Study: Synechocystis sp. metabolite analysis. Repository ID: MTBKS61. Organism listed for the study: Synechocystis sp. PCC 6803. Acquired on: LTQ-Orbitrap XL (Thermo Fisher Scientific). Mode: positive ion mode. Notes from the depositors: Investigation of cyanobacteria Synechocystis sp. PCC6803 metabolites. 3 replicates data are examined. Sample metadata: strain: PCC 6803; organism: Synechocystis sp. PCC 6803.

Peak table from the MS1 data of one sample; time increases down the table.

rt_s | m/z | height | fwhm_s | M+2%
2356 | 312.0034 | 4.7e4 | 34 | -
2356 | 610.3067 | 3.6e4 | 51 | -
2360 | 810.3650 | 5.3e4 | 23 | -
2360 | 1119.1169 | 3.3e4 | 38 | -
2369 | 810.3430 | 6.7e4 | 29 | -
2369 | 810.4872 | 6.3e4 | 72 | -
2369 | 920.1575 | 6.0e4 | 18 | -
2369 | 1290.6365 | 5.4e4 | 23 | -
2369 | 886.8863 | 4.6e4 | 23 | -
2369 | 536.2726 | 4.5e4 | 23 | -
2369 | 743.0326 | 4.5e4 | 20 | -
2369 | 420.9409 | 4.4e4 | 27 | -
2369 | 1163.5366 | 4.3e4 | 23 | -
2369 | 609.3273 | 4.1e4 | 59 | -
2369 | 1490.7908 | 3.8e4 | 16 | -
2369 | 307.9836 | 3.6e4 | 34 | -
2369 | 555.6012 | 3.4e4 | 25 | -
2369 | 309.9794 | 3.2e4 | 23 | -
2369 | 1124.6285 | 3.2e4 | 70 | -
2374 | 609.2634 | 8.4e4 | 18 | -
2374 | 810.9683 | 5.1e4 | 25 | -
2374 | 609.3147 | 4.2e4 | 25 | -
2378 | 309.9895 | 7.5e4 | 65 | -
2378 | 312.0031 | 4.8e4 | 18 | -
2381 | 931.8857 | 4.7e4 | 23 | -
2381 | 881.8821 | 4.6e4 | 23 | -
2381 | 803.4034 | 4.5e4 | 41 | -
2381 | 1283.9782 | 3.9e4 | 29 | -
2381 | 412.2045 | 3.9e4 | 48 | -
2381 | 1186.6515 | 3.5e4 | 39 | -
2381 | 986.4735 | 3.5e4 | 23 | -
2381 | 554.5917 | 3.5e4 | 14 | -
2381 | 1641.8030 | 3.5e4 | 23 | -
2381 | 1204.5805 | 3.4e4 | 60 | -
2381 | 1164.0413 | 3.4e4 | 11 | -
2392 | 847.3766 | 1.7e5 | 63 | -
2392 | 810.8829 | 1.7e5 | 9 | -
2392 | 541.9489 | 1.5e5 | 49 | -
2392 | 609.2566 | 1.3e5 | 54 | -
2392 | 609.2980 | 1.2e5 | 29 | -
